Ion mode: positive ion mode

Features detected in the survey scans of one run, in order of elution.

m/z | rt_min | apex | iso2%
254.249 | 5.16 | 2.3e4 | -
348.214 | 5.17 | 4.1e3 | -
350.988 | 5.17 | 3.9e3 | -
348.989 | 5.17 | 3.9e3 | -
118.065 | 5.17 | 9.9e3 | -
219.899 | 5.19 | 3.5e3 | -
388.306 | 5.21 | 9.2e3 | -
118.122 | 5.21 | 1.0e4 | -
256.299 | 5.21 | 6.3e3 | -
288.291 | 5.22 | 3.3e3 | -
228.267 | 5.24 | 4.5e3 | -
238.216 | 5.28 | 4.6e3 | -
462.342 | 5.29 | 3.9e3 | -
839.868 | 5.29 | 3.4e3 | -
839.664 | 5.30 | 5.4e3 | -
839.860 | 5.30 | 4.2e3 | -
256.954 | 5.30 | 3.5e3 | -
847.251 | 5.30 | 3.2e3 | -
846.850 | 5.30 | 3.1e3 | -
839.462 | 5.30 | 6.0e3 | -
839.263 | 5.30 | 5.0e3 | -
847.045 | 5.31 | 3.4e3 | -
257.975 | 5.31 | 4.2e3 | -
282.903 | 5.31 | 3.9e3 | -
174.127 | 5.32 | 1.7e4 | -
209.191 | 5.33 | 4.4e3 | -
627.533 | 5.33 | 3.2e3 | -
298.276 | 5.34 | 5.3e3 | -
168.027 | 5.34 | 3.3e3 | -
118.065 | 5.35 | 1.0e4 | -
324.236 | 5.36 | 9.9e3 | -
231.910 | 5.36 | 5.1e3 | -
257.975 | 5.37 | 3.9e3 | -
126.989 | 5.40 | 4.3e3 | -
453.170 | 5.41 | 6.0e3 | -
514.317 | 5.41 | 4.2e3 | -
437.193 | 5.42 | 1.8e4 | 4
461.270 | 5.42 | 3.8e3 | -
415.211 | 5.42 | 5.7e3 | -
370.355 | 5.42 | 3.5e3 | -
358.295 | 5.43 | 1.1e4 | -
257.979 | 5.43 | 4.0e3 | -
134.117 | 5.44 | 7.3e3 | -
362.173 | 5.44 | 5.1e3 | -
414.323 | 5.44 | 4.5e3 | -
219.896 | 5.44 | 3.4e3 | -
370.294 | 5.45 | 5.1e3 | -
238.109 | 5.45 | 2.0e4 | -
325.139 | 5.45 | 1.0e4 | -
307.127 | 5.45 | 8.6e3 | -
159.076 | 5.45 | 8.3e3 | -
482.324 | 5.45 | 6.9e3 | -
521.218 | 5.45 | 5.4e3 | -
230.119 | 5.45 | 3.3e3 | -
288.200 | 5.47 | 1.0e4 | -
239.966 | 5.49 | 9.7e3 | -
337.233 | 5.49 | 4.5e3 | -
215.092 | 5.49 | 4.4e3 | -
293.210 | 5.50 | 7.6e3 | -
468.308 | 5.50 | 6.0e3 | -
395.325 | 5.50 | 5.3e3 | -
226.145 | 5.50 | 3.2e3 | -
370.294 | 5.51 | 1.4e4 | -
457.231 | 5.51 | 3.6e3 | -
298.045 | 5.51 | 2.4e4 | -
88.953 | 5.51 | 1.3e4 | -
345.884 | 5.51 | 6.7e3 | -
280.099 | 5.51 | 5.8e3 | -
192.942 | 5.51 | 3.7e3 | -
81.521 | 5.52 | 1.9e4 | -
118.065 | 5.52 | 1.1e4 | -
282.903 | 5.52 | 3.9e3 | -
539.210 | 5.52 | 1.3e4 | -
531.268 | 5.54 | 4.3e3 | -
272.200 | 5.54 | 9.4e3 | -
257.975 | 5.54 | 4.1e3 | -
318.301 | 5.55 | 1.5e4 | -
112.978 | 5.55 | 1.1e4 | -
118.121 | 5.55 | 1.1e4 | -
258.278 | 5.55 | 5.4e3 | -
256.168 | 5.56 | 3.9e3 | -
219.896 | 5.56 | 3.3e3 | -
288.200 | 5.58 | 1.6e4 | 4
273.955 | 5.59 | 4.6e3 | -
282.903 | 5.60 | 3.8e3 | -
426.261 | 5.60 | 4.5e3 | -
455.383 | 5.61 | 1.3e4 | 5
382.316 | 5.61 | 1.1e4 | -
440.336 | 5.61 | 4.7e3 | -
175.132 | 5.62 | 5.5e3 | -
490.292 | 5.62 | 6.3e3 | -
104.106 | 5.63 | 1.6e4 | -
253.633 | 5.63 | 1.3e4 | -
552.262 | 5.63 | 4.5e3 | -
321.131 | 5.63 | 4.2e3 | -
263.198 | 5.64 | 7.7e3 | -
219.896 | 5.64 | 3.5e3 | -
282.281 | 5.65 | 7.5e3 | -
282.907 | 5.65 | 3.9e3 | -
396.310 | 5.66 | 7.9e3 | -
118.064 | 5.67 | 1.1e4 | -
500.277 | 5.67 | 3.7e3 | -
225.911 | 5.68 | 3.3e3 | -
518.327 | 5.68 | 5.2e3 | -
370.357 | 5.68 | 4.5e3 | -
494.324 | 5.69 | 2.0e4 | 4
266.641 | 5.69 | 4.2e3 | -
542.323 | 5.69 | 3.4e3 | -
350.255 | 5.69 | 5.5e3 | -
185.115 | 5.70 | 4.1e3 | -
282.903 | 5.70 | 4.0e3 | -
118.121 | 5.70 | 1.1e4 | -
272.933 | 5.70 | 8.0e3 | -
282.583 | 5.74 | 2.3e4 | -
266.284 | 5.74 | 2.0e4 | -
384.240 | 5.74 | 1.1e4 | -
306.296 | 5.74 | 8.4e3 | -
149.060 | 5.74 | 6.8e3 | -
264.268 | 5.75 | 2.0e4 | -
118.064 | 5.75 | 1.1e4 | -
401.235 | 5.75 | 3.6e3 | -
265.266 | 5.75 | 4.1e3 | -
410.264 | 5.77 | 8.8e3 | -
474.256 | 5.77 | 3.6e3 | -
225.911 | 5.77 | 3.1e3 | -
245.615 | 5.78 | 4.2e3 | -
490.223 | 5.78 | 3.5e3 | -
447.180 | 5.78 | 3.4e3 | -
516.307 | 5.80 | 1.5e4 | -
578.277 | 5.80 | 8.5e3 | 8
308.615 | 5.80 | 4.5e3 | -
267.139 | 5.81 | 6.9e3 | -
242.282 | 5.81 | 1.8e4 | -
284.295 | 5.81 | 4.9e3 | -
502.292 | 5.83 | 2.4e4 | 6
255.193 | 5.83 | 1.9e4 | -
482.325 | 5.83 | 5.4e3 | -
361.273 | 5.84 | 1.3e4 | 4
277.236 | 5.84 | 6.4e3 | -
304.300 | 5.85 | 1.4e4 | -
258.278 | 5.85 | 7.8e3 | -
659.246 | 5.85 | 5.3e3 | -
643.282 | 5.85 | 3.5e3 | -
343.245 | 5.86 | 2.3e4 | -
321.263 | 5.86 | 1.4e4 | -
511.158 | 5.86 | 1.5e4 | -
527.131 | 5.86 | 9.6e3 | 10
490.305 | 5.87 | 4.4e3 | -
282.903 | 5.88 | 3.6e3 | -
337.272 | 5.88 | 1.2e4 | -
526.294 | 5.88 | 8.3e3 | -
256.299 | 5.88 | 4.6e3 | -
258.623 | 5.88 | 3.8e3 | -
473.195 | 5.88 | 3.6e3 | -
500.271 | 5.89 | 3.4e3 | -
324.287 | 5.90 | 8.3e3 | -
266.287 | 5.90 | 4.3e3 | -
703.577 | 5.90 | 4.0e3 | -
386.256 | 5.90 | 3.6e3 | -
568.342 | 5.90 | 5.0e3 | -
524.270 | 5.90 | 3.8e3 | -
254.281 | 5.90 | 3.5e3 | -
415.353 | 5.91 | 1.8e4 | -
321.622 | 5.91 | 4.9e3 | -
497.197 | 5.91 | 3.6e3 | -
271.656 | 5.91 | 3.2e3 | -
542.320 | 5.91 | 1.8e4 | -
291.650 | 5.92 | 8.3e3 | -
291.646 | 5.93 | 8.7e3 | -
566.322 | 5.93 | 4.5e3 | -
370.353 | 5.93 | 5.7e3 | -
239.969 | 5.94 | 8.5e3 | -
272.936 | 5.94 | 6.7e3 | -
442.351 | 5.95 | 2.5e4 | -
579.292 | 5.96 | 6.8e3 | -
282.907 | 5.96 | 3.6e3 | -
260.638 | 5.96 | 6.3e3 | -
635.250 | 5.96 | 6.2e3 | -
570.283 | 5.96 | 4.5e3 | -
619.282 | 5.96 | 4.2e3 | -
503.186 | 5.97 | 4.4e3 | -
548.271 | 5.97 | 3.3e3 | -
659.250 | 5.97 | 1.8e4 | 6
548.278 | 5.97 | 3.5e3 | -
643.281 | 5.98 | 1.3e4 | -
522.283 | 5.98 | 7.8e3 | -
330.129 | 5.98 | 7.6e3 | -
349.102 | 5.98 | 3.7e3 | -
621.301 | 5.98 | 5.3e3 | -
301.076 | 5.98 | 3.5e3 | -
303.646 | 5.99 | 8.9e3 | -
546.280 | 5.99 | 5.4e3 | -
516.242 | 5.99 | 1.6e4 | -
337.272 | 5.99 | 1.2e4 | -
497.197 | 5.99 | 9.6e3 | -
460.281 | 5.99 | 7.6e3 | -
590.320 | 5.99 | 6.2e3 | -
473.197 | 6.00 | 1.8e4 | 5
500.273 | 6.00 | 1.6e4 | -
258.623 | 6.00 | 1.4e4 | -
479.186 | 6.00 | 1.4e4 | -
524.273 | 6.00 | 1.4e4 | -
540.239 | 6.00 | 9.2e3 | -
484.279 | 6.00 | 4.8e3 | -
455.186 | 6.00 | 4.8e3 | -
362.890 | 6.01 | 2.4e4 | -
298.045 | 6.01 | 2.3e4 | -
284.297 | 6.01 | 1.5e4 | -
316.056 | 6.01 | 8.7e3 | -
231.910 | 6.01 | 5.7e3 | -
319.197 | 6.01 | 4.7e3 | -
229.142 | 6.01 | 3.8e3 | -
518.288 | 6.02 | 3.4e3 | -
321.624 | 6.02 | 1.8e4 | -
520.752 | 6.02 | 1.4e4 | -
271.656 | 6.02 | 1.4e4 | -
621.284 | 6.02 | 1.4e4 | -
459.355 | 6.02 | 1.3e4 | -
539.314 | 6.02 | 1.0e4 | -
558.290 | 6.02 | 9.9e3 | -
628.292 | 6.02 | 9.4e3 | -
483.247 | 6.02 | 8.1e3 | -
313.634 | 6.02 | 6.7e3 | -
627.295 | 6.02 | 6.6e3 | -
551.311 | 6.02 | 5.7e3 | -
588.315 | 6.02 | 5.3e3 | -
530.291 | 6.02 | 4.2e3 | -
330.616 | 6.02 | 3.4e3 | -
457.401 | 6.03 | 1.6e4 | -
333.625 | 6.03 | 4.0e3 | -
283.661 | 6.03 | 3.2e3 | -
327.075 | 6.03 | 3.9e3 | -
314.305 | 6.04 | 3.8e3 | -
239.966 | 6.05 | 8.3e3 | -
436.282 | 6.05 | 5.1e3 | -
282.903 | 6.05 | 3.8e3 | -
472.340 | 6.07 | 4.3e3 | -
282.907 | 6.07 | 3.8e3 | -
289.153 | 6.07 | 3.4e3 | -
82.015 | 6.07 | 3.1e3 | -
257.975 | 6.08 | 3.1e3 | -
239.969 | 6.09 | 8.3e3 | -
616.346 | 6.10 | 4.4e3 | -
239.966 | 6.10 | 8.4e3 | -
229.139 | 6.10 | 3.2e3 | -
466.293 | 6.11 | 5.7e3 | -
330.338 | 6.11 | 1.1e4 | -
282.903 | 6.12 | 3.7e3 | -
386.326 | 6.12 | 1.5e4 | -
235.169 | 6.12 | 1.5e4 | -
363.288 | 6.12 | 3.8e3 | -
370.356 | 6.13 | 6.3e3 | -
504.307 | 6.13 | 3.5e3 | -
508.341 | 6.14 | 2.0e4 | -
528.306 | 6.14 | 9.4e3 | -
479.263 | 6.14 | 7.4e3 | 11
313.274 | 6.15 | 2.1e4 | -
452.276 | 6.15 | 1.3e4 | -
332.329 | 6.15 | 9.6e3 | -
246.623 | 6.15 | 6.3e3 | -
476.269 | 6.15 | 5.0e3 | -
570.355 | 6.15 | 1.1e4 | -
546.355 | 6.15 | 7.4e3 | -
280.235 | 6.15 | 6.2e3 | -
476.274 | 6.15 | 4.9e3 | -
492.238 | 6.15 | 3.6e3 | -
462.298 | 6.17 | 1.8e4 | 4
335.190 | 6.17 | 3.5e3 | -
580.292 | 6.17 | 2.4e4 | 6
268.301 | 6.17 | 2.1e4 | -
496.567 | 6.17 | 1.9e4 | -
309.624 | 6.17 | 1.0e4 | -
184.073 | 6.17 | 1.0e4 | -
597.282 | 6.17 | 6.5e3 | -
478.326 | 6.17 | 5.0e3 | -
240.099 | 6.17 | 4.3e3 | -
534.295 | 6.17 | 3.7e3 | -
301.634 | 6.17 | 3.7e3 | -
515.273 | 6.17 | 3.6e3 | -
564.319 | 6.17 | 3.5e3 | 24
603.297 | 6.17 | 3.5e3 | -
276.650 | 6.18 | 5.2e3 | -
269.301 | 6.18 | 3.9e3 | -
268.660 | 6.18 | 3.8e3 | -
336.220 | 6.18 | 3.4e3 | -
287.312 | 6.18 | 6.6e3 | -
340.321 | 6.20 | 6.1e3 | -
282.907 | 6.21 | 3.6e3 | -
369.350 | 6.21 | 2.4e4 | -
239.969 | 6.21 | 8.1e3 | -
259.631 | 6.22 | 3.7e3 | -
118.122 | 6.22 | 1.1e4 | -
502.289 | 6.22 | 3.7e3 | -
125.086 | 6.22 | 3.1e3 | -
61.008 | 6.23 | 5.2e3 | -
282.903 | 6.23 | 3.7e3 | -
359.188 | 6.24 | 5.7e3 | -
504.307 | 6.24 | 1.6e4 | -
285.221 | 6.24 | 5.2e3 | -
796.539 | 6.25 | 1.0e4 | 9
412.340 | 6.25 | 3.4e3 | -
642.362 | 6.25 | 1.1e4 | 8
327.230 | 6.25 | 5.3e3 | -
600.350 | 6.26 | 1.6e4 | -
292.657 | 6.26 | 8.5e3 | -
757.471 | 6.26 | 7.0e3 | -
605.309 | 6.26 | 5.0e3 | -
363.288 | 6.26 | 3.5e3 | -
319.652 | 6.26 | 3.2e3 | -
329.209 | 6.27 | 6.3e3 | -
255.628 | 6.28 | 1.2e4 | -
336.309 | 6.28 | 1.1e4 | -
568.335 | 6.28 | 9.2e3 | -
151.096 | 6.28 | 8.3e3 | -
530.322 | 6.28 | 7.1e3 | -
398.325 | 6.28 | 5.8e3 | -
555.236 | 6.28 | 5.2e3 | -
510.216 | 6.28 | 4.9e3 | -
560.224 | 6.28 | 4.9e3 | -
622.199 | 6.28 | 3.5e3 | -
380.336 | 6.28 | 3.3e3 | -
274.602 | 6.28 | 3.2e3 | -
538.245 | 6.28 | 1.4e4 | -
473.265 | 6.28 | 1.1e4 | -
490.223 | 6.28 | 9.3e3 | -
454.679 | 6.28 | 7.1e3 | -
288.600 | 6.28 | 4.7e3 | -
472.214 | 6.28 | 4.3e3 | -
375.205 | 6.28 | 3.6e3 | -
316.230 | 6.28 | 3.4e3 | -
713.443 | 6.29 | 2.0e4 | 7
282.281 | 6.29 | 6.9e3 | -
945.519 | 6.29 | 4.7e3 | -
388.343 | 6.29 | 4.6e3 | -
410.322 | 6.29 | 3.3e3 | -
987.573 | 6.30 | 1.4e4 | -
513.264 | 6.30 | 1.0e4 | -
486.299 | 6.30 | 7.3e3 | -
647.436 | 6.30 | 6.3e3 | -
685.391 | 6.30 | 4.3e3 | -
280.170 | 6.31 | 1.5e4 | -
505.277 | 6.31 | 5.8e3 | -
752.944 | 6.31 | 3.3e3 | -
564.315 | 6.31 | 2.0e4 | -
599.439 | 6.31 | 1.7e4 | -
269.647 | 6.31 | 8.8e3 | -
602.273 | 6.31 | 8.0e3 | -
565.783 | 6.31 | 6.8e3 | -
522.797 | 6.31 | 6.0e3 | -
258.643 | 6.31 | 5.7e3 | -
374.188 | 6.31 | 5.6e3 | -
277.665 | 6.31 | 5.1e3 | -
482.737 | 6.31 | 4.7e3 | -
570.265 | 6.31 | 3.6e3 | -
260.159 | 6.31 | 3.5e3 | -
518.732 | 6.32 | 2.5e4 | -
524.297 | 6.32 | 2.0e4 | -
502.347 | 6.32 | 1.8e4 | -
184.073 | 6.32 | 1.7e4 | -
496.973 | 6.32 | 1.7e4 | -
765.981 | 6.32 | 1.6e4 | -
280.174 | 6.32 | 1.6e4 | -
356.528 | 6.32 | 1.2e4 | -
289.177 | 6.32 | 1.1e4 | -
498.091 | 6.32 | 1.0e4 | -
557.798 | 6.32 | 9.8e3 | -
797.475 | 6.32 | 9.2e3 | -
177.957 | 6.32 | 8.5e3 | -
318.615 | 6.32 | 7.7e3 | -
805.466 | 6.32 | 6.9e3 | -
754.987 | 6.32 | 6.6e3 | -
267.943 | 6.32 | 6.5e3 | -
297.149 | 6.32 | 6.3e3 | -
318.118 | 6.32 | 6.2e3 | -
997.678 | 6.32 | 5.8e3 | -
534.789 | 6.32 | 5.6e3 | -
788.987 | 6.32 | 4.5e3 | -
342.335 | 6.32 | 4.3e3 | -
524.803 | 6.32 | 4.2e3 | -
517.312 | 6.32 | 4.1e3 | -
515.547 | 6.32 | 4.1e3 | -
543.274 | 6.32 | 3.8e3 | -
351.201 | 6.32 | 3.6e3 | -
301.634 | 6.32 | 1.6e4 | -
450.358 | 6.32 | 1.4e4 | -
475.215 | 6.32 | 9.4e3 | -
603.409 | 6.32 | 8.5e3 | -
586.305 | 6.32 | 7.7e3 | -
595.257 | 6.32 | 6.6e3 | -
620.690 | 6.32 | 6.3e3 | -
557.289 | 6.32 | 5.4e3 | -
665.258 | 6.32 | 4.4e3 | -
664.245 | 6.32 | 3.9e3 | -
326.111 | 6.32 | 3.3e3 | -
603.298 | 6.33 | 2.3e4 | -
259.631 | 6.33 | 8.8e3 | -
641.365 | 6.33 | 5.1e3 | -
618.246 | 6.33 | 5.5e3 | -
619.264 | 6.33 | 4.1e3 | -
775.986 | 6.33 | 3.5e3 | -
